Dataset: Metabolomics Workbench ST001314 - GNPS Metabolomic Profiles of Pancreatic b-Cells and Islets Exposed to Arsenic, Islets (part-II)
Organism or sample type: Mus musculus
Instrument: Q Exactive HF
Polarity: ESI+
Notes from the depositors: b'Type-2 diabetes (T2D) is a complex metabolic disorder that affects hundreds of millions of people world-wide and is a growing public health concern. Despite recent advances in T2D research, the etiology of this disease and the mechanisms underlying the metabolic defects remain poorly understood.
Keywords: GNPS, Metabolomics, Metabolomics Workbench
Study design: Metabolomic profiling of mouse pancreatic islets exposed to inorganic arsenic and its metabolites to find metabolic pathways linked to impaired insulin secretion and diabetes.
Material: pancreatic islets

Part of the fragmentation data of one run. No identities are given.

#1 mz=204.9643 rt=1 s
84.9598 27
98.9868 7
144.9922 11
145.9662 8
163.0023 30
163.9771 8
164.0408 7
172.9451 9
172.9864 9
175.0009 8
176.9802 7
177.0096 7
177.9550 16
186.9307 9
186.9971 10
190.9958 100
191.9725 11
192.9640 9

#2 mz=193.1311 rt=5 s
84.9596 70
90.9475 35
100.9910 51
116.9745 44
118.9426 22
132.9719 71
135.0437 83
146.9673 61
146.9963 41
147.9664 30
148.9643 24
150.9794 22
160.9631 39
164.9806 83
165.0085 100
174.9901 40
178.9516 85
183.0179 42

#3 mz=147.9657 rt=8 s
84.9596 100
102.9702 18
106.9917 5
111.0230 16
120.9804 5
121.0262 8
125.0026 11

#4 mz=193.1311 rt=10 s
84.9596 73
90.9480 28
100.9913 46
116.9747 39
132.9709 81
135.0437 93
136.9512 23
146.9680 65
146.9968 45
147.9669 27
160.9679 50
164.9804 98
165.0084 100
174.9916 45
178.9603 92
179.9566 34
183.0183 47
193.1281 51

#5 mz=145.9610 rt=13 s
84.9597 100
97.0075 5
102.9700 17
106.9920 4
111.0237 13
121.0273 10
125.0021 10
139.0189 5

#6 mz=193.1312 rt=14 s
84.9595 65
100.9910 54
116.9746 32
128.9854 21
132.9714 70
135.0438 91
146.9678 48
146.9955 33
147.9678 23
150.9795 28
160.9640 32
164.9814 68
165.0087 93
174.9900 37
178.9530 100
179.9558 26
183.0177 37
193.1275 59

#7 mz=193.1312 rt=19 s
84.9598 80
90.9480 33
100.9912 44
116.9748 35
118.9424 24
128.9866 31
132.9717 100
135.0445 97
146.9674 60
146.9961 53
150.9790 33
160.9639 39
164.9801 92
165.0079 96
174.9916 49
178.9575 77
183.0176 42
193.1278 56

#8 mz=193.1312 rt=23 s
84.9595 85
90.9478 29
100.9914 48
116.9743 39
132.9716 99
135.0442 77
136.9533 24
146.9676 60
146.9968 60
147.9667 27
150.9797 30
160.9631 40
164.9800 74
165.0087 100
174.9917 47
178.9512 72
179.9551 33
183.0179 45

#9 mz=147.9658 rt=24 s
84.9596 100
102.9699 18
106.9917 6
111.0232 13
120.9808 4
121.0271 8
125.0023 11

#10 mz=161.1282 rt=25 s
55.9346 7
71.9292 4
72.9371 5
84.9596 100
90.9476 6
98.9866 19
102.9698 21
105.9347 22
116.9972 17
120.9800 7
123.9454 18
135.0080 13
144.9923 12
149.9610 6

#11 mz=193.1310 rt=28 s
56.9649 26
84.9597 100
100.9912 37
102.9705 15
105.0027 16
119.0009 16
128.9855 25
132.9712 32
135.0446 45
146.9673 30
146.9954 44
147.0226 47
164.9762 37
165.0097 89
174.9734 24
174.9899 24
178.9537 45
183.0183 48

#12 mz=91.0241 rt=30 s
59.9408 5
72.9371 100
77.0085 7

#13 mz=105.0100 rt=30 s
68.9822 100
69.9829 7
86.9927 79
87.9934 5

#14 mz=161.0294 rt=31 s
84.9594 16
86.9921 8
88.9527 7
92.9496 12
95.9329 7
98.9594 33
101.0200 17
105.0034 14
119.0312 46
129.0149 10
132.9774 9
133.0350 13
137.0418 19
142.9477 9
146.9939 11
147.0255 100
159.0142 14
161.0323 8

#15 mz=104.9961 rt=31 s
68.9822 97
69.9830 5
86.9927 100

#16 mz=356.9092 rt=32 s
90.9766 100
220.9343 97
288.9214 59

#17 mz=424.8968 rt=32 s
90.9766 97
220.9344 100
288.9214 78

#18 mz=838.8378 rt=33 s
90.9766 35
158.9639 45
226.9511 100
294.9383 6
362.9258 33
430.9131 34
498.9017 6

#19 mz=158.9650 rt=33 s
90.9766 100
91.9800 94
92.9809 18

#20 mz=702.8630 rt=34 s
90.9767 37
158.9641 43
226.9513 100
294.9392 7
362.9259 26
430.9141 10

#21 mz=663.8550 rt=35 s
80.9478 21
82.9450 5
196.8649 9
198.8625 7
254.8234 10
256.8203 13
261.0875 5
283.0695 100
284.0722 13
285.0672 5
299.0418 7
314.7782 4
430.0649 5
543.1507 5

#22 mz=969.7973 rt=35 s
261.0859 19
277.0620 8
283.0694 100
284.0700 10
285.0699 6
299.0446 27
417.4872 8

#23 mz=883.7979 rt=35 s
118.8599 5
220.2720 9
261.0870 20
277.0607 6
283.0690 100
284.0730 12
299.0417 21
543.1508 9
785.5238 5

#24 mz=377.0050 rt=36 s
261.0875 71
283.0694 100
341.0270 11

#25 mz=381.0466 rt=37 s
164.9299 56
261.0876 73
283.0695 100

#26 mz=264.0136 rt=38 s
80.9477 9
82.9449 51
98.9750 70
116.9855 19
144.9807 55
146.9818 36
158.1368 7
158.9673 7
158.9963 85
162.9909 41
164.9235 7
166.9173 15
168.9639 42
177.0067 50
205.0001 26
206.0548 100
223.0136 17
228.0373 44

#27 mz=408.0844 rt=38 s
77.0490 4
80.9484 5
100.0758 10
164.9290 14
169.9856 52
219.7521 5
227.9445 6
261.0876 53
283.0694 100
288.1920 40
372.2109 5

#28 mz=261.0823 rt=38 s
80.9478 31
82.9448 66
86.0314 6
98.9840 29
142.9481 14
158.1366 18
164.9252 100
203.0516 6
244.8954 9

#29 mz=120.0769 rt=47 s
61.0398 10
84.9596 100
102.0911 6
102.9701 17

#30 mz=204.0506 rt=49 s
80.9475 39
84.9597 10
86.0966 16
90.9479 32
98.9840 14
127.9559 13
136.9314 9
144.9588 9
145.9663 35
146.9816 100
154.9408 11
163.9776 33
170.9139 15
172.9512 17
177.9565 73
188.8834 9
188.9223 41
191.9711 58

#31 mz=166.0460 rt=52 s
84.9596 100
102.9701 18
120.9807 5
139.0171 6
148.9757 11

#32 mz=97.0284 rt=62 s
69.0337 36
69.0452 39
70.0288 11
70.0653 19
78.9974 18
79.0545 18
97.0279 100

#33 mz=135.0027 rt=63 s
67.7772 6
79.1620 6
84.9596 100
87.0995 17

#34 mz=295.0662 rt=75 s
159.0278 100
218.8674 13
219.8687 4
263.9062 13
277.0573 7
277.9212 5
281.9172 4
295.0657 11

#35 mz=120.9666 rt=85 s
84.9596 100
102.9702 14

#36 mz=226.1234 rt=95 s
90.9767 9
134.0903 20
135.0958 13
136.0692 11
144.9985 5
161.0769 5
161.1024 7
162.0836 39
162.1077 5
163.0911 15
179.1115 54
180.1179 100
199.0067 5
199.9261 5
208.1139 5
208.9596 7
212.9646 9
226.1227 33

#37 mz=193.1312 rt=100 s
58.0653 16
84.9595 54
90.9480 18
100.9910 30
116.9764 32
118.9430 17
119.0010 16
132.9717 60
135.0441 100
146.9681 29
146.9961 34
160.9668 37
164.9809 70
165.0078 67
174.9910 45
178.9586 54
183.0188 31
193.1277 38

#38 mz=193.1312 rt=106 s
58.0655 19
84.9596 26
90.9475 15
100.9907 16
116.9744 16
132.9714 31
135.0440 100
136.9532 10
146.9679 23
146.9968 21
147.9660 9
160.9632 18
164.9809 40
165.0079 37
174.9903 18
178.9595 39
179.9580 9
183.0182 16

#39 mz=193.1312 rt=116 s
84.9599 68
90.9476 20
100.9910 40
116.9745 35
132.9715 71
135.0440 100
146.9676 35
146.9960 52
147.9668 23
148.9640 25
150.9770 28
160.9629 30
164.9804 80
165.0075 79
174.9906 33
178.9593 65
179.9565 23
183.0177 32

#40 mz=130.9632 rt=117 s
84.9596 39
86.0963 100
102.9700 9

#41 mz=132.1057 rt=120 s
56.9424 40
72.9370 23
74.9527 27
86.0967 28
86.9525 11
87.1000 100
88.9319 6
88.9682 17
90.9475 30
100.9314 8
102.9470 11
104.9632 49
118.9424 19
122.9719 5

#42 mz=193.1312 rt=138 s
84.9597 60
90.9478 32
100.9913 42
116.9750 50
132.9715 87
135.0440 100
136.9534 27
146.9686 34
146.9965 49
148.9639 23
150.9793 23
160.9683 44
164.9809 71
165.0079 75
174.9906 29
178.9587 74
183.0180 33
193.1281 34

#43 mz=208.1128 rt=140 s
84.9596 3
135.0964 7
161.1015 7
162.1075 53
163.1109 3
178.9482 2
190.9500 4
190.9923 4
208.1125 100

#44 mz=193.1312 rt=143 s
84.9593 52
100.9902 30
116.9759 36
132.9707 89
135.0436 100
136.9536 19
146.9681 31
146.9963 23
148.9650 24
150.9798 27
160.9660 49
164.9813 62
165.0084 53
174.9916 26
178.9604 44
178.9732 49
183.0177 27
193.1292 31

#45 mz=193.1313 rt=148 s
84.9596 48
90.9480 23
100.9916 21
116.9755 53
132.9708 100
135.0438 100
146.9684 34
146.9975 24
147.9666 22
148.9658 20
150.9827 34
160.9666 51
164.9814 53
165.0082 62
174.9919 27
178.9741 54
183.0179 25
193.1300 33

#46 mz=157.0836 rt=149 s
84.9596 79
88.9524 100
91.9401 23
92.9483 22
102.9701 24
106.9632 18
112.9655 31
114.9708 26
115.9699 12
120.9802 15
128.9864 44
129.9858 24
138.9535 17
142.9380 9
143.0020 29
144.0012 21
155.0025 10
157.0811 38

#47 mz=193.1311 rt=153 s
58.0651 16
84.9594 31
90.9473 15
100.9907 14
116.9759 39
132.9708 72
134.9842 14
135.0440 100
146.9676 19
146.9960 18
147.9654 18
148.9650 18
150.9811 28
160.9667 37
164.9803 38
165.0074 37
178.9591 24
178.9735 28

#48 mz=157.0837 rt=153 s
84.9596 67
88.9524 100
91.9400 19
92.9002 11
92.9482 17
102.9702 24
106.9631 19
112.9656 28
114.9706 23
115.9698 12
120.9802 11
128.9863 37
129.9855 21
138.9537 16
142.9376 10
143.0012 23
144.0002 15
157.0842 13

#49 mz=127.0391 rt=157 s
81.0693 5
82.0646 5
95.0080 5
99.0033 23
109.0271 7
111.0225 5
113.0188 100
127.0353 64

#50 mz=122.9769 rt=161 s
67.0535 9
72.9362 29
79.0533 20
80.0488 9
84.9586 13
86.9539 23
90.9020 30
90.9463 27
95.0492 100
95.0845 7
96.0433 14
97.0067 13
99.0018 29
103.9331 8
104.9627 20
105.0687 8
108.9571 7
113.0175 24

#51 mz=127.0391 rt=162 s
84.0438 6
95.0082 5
99.0035 20
109.0276 5
111.0232 4
113.0188 100
127.0353 53

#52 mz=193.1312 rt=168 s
58.0654 16
84.9592 15
90.9479 10
105.9577 13
116.9760 29
132.9709 59
135.0439 100
146.9684 17
146.9969 11
147.9655 16
148.9637 17
150.9822 16
160.9654 29
164.9801 27
165.0085 18
165.9771 10
178.9734 32
193.1305 14

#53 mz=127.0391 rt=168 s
95.0072 5
99.0034 20
109.0272 5
111.0221 5
113.0188 100
127.0352 59

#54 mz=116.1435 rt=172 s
84.9596 100
102.9702 17
116.1432 11

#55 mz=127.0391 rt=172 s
95.0075 4
99.0033 24
109.0269 5
111.0216 5
113.0188 100

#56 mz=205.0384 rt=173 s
84.9600 10
127.9558 4
144.9922 7
145.9661 13
154.9383 5
163.0026 13
163.9769 9
172.9474 10
172.9851 9
173.0144 10
175.0018 7
176.9792 7
177.9565 18
187.0012 7
190.9598 4
190.9950 100
191.9701 14

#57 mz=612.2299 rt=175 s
68.0209 3
212.0711 3
252.0645 4
269.0914 10
284.0916 11
287.1020 3
302.1022 7
337.1191 3
340.1257 3
355.1278 12
368.1609 3
438.1674 11
466.1600 11
484.1702 9
568.2414 7
594.2178 6
595.2043 5
612.2305 100

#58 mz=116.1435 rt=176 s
84.9597 100
102.9702 17
116.1434 13

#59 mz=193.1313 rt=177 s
58.0656 15
72.9369 12
84.9598 26
90.9476 17
105.9581 13
116.9760 32
132.9717 67
135.0440 100
146.9676 19
146.9957 12
147.9655 24
148.9655 18
150.9812 25
160.9656 40
164.9799 28
165.0061 20
165.9782 15
178.9726 46

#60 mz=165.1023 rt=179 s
56.9424 12
72.9370 18
74.9526 27
86.9528 13
88.9326 4
88.9683 56
90.9476 17
100.9319 6
102.9475 7
104.9633 100
118.9424 19
122.9736 10
132.9581 38
150.9688 22

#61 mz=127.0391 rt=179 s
95.0078 6
99.0032 19
109.0274 5
111.0214 4
113.0188 100

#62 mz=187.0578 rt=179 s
80.9449 25
98.9555 8
116.9660 35
130.9816 14
131.9533 14
144.9606 10
144.9972 31
146.9764 6
154.9833 14
159.0131 4
159.9842 18
172.9920 100
173.9933 7
187.0573 31

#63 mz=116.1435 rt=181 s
84.9596 100
102.9701 16
116.1433 13

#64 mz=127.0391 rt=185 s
95.0078 4
99.0032 22
111.0222 5
113.0188 100
127.0351 52

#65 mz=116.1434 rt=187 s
74.0964 4
84.9597 100
102.9702 17
116.1433 14

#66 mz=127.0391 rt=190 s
95.0075 5
99.0034 20
109.0271 4
113.0187 100

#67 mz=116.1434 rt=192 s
84.9597 100
102.9701 17
116.1434 14

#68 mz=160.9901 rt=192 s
80.9449 11
84.9593 11
92.9495 18
96.9377 29
98.9590 22
114.9482 22
115.0139 13
116.9648 25
118.9642 16
129.0307 12
130.9809 15
132.9552 26
132.9805 31
133.0645 10
144.9976 11
146.9729 19
146.9931 97
159.0135 100

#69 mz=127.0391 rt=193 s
95.0080 5
99.0031 19
109.0272 4
111.0223 5
113.0188 100

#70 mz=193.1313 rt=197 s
72.9373 24
84.9597 31
90.9474 31
105.9587 20
116.9767 57
118.9433 19
132.9733 89
135.0439 100
146.9682 33
147.9656 37
148.9643 33
150.9776 33
160.9658 59
164.9806 44
165.0081 28
165.9781 19
178.9773 75
193.1331 27

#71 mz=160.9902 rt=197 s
80.9448 11
84.9596 8
92.9499 19
96.9372 29
98.9591 20
114.9486 20
115.0150 19
116.9650 23
118.9642 15
129.0301 11
130.9809 13
132.9558 29
132.9809 27
144.9978 10
146.9734 17
146.9935 100
147.0229 10
159.0140 95

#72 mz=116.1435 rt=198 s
84.9597 100
102.9701 18
116.1433 11

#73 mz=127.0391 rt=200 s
95.0078 5
99.0032 20
111.0231 5
113.0188 100

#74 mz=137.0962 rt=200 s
56.9429 4
72.9371 8
74.9526 8
84.9597 4
86.9553 11
90.9474 32
104.9631 15
106.9435 6
108.9583 4
110.0597 4
118.9422 8
119.0173 3
122.0719 5
122.9738 6
137.0951 100
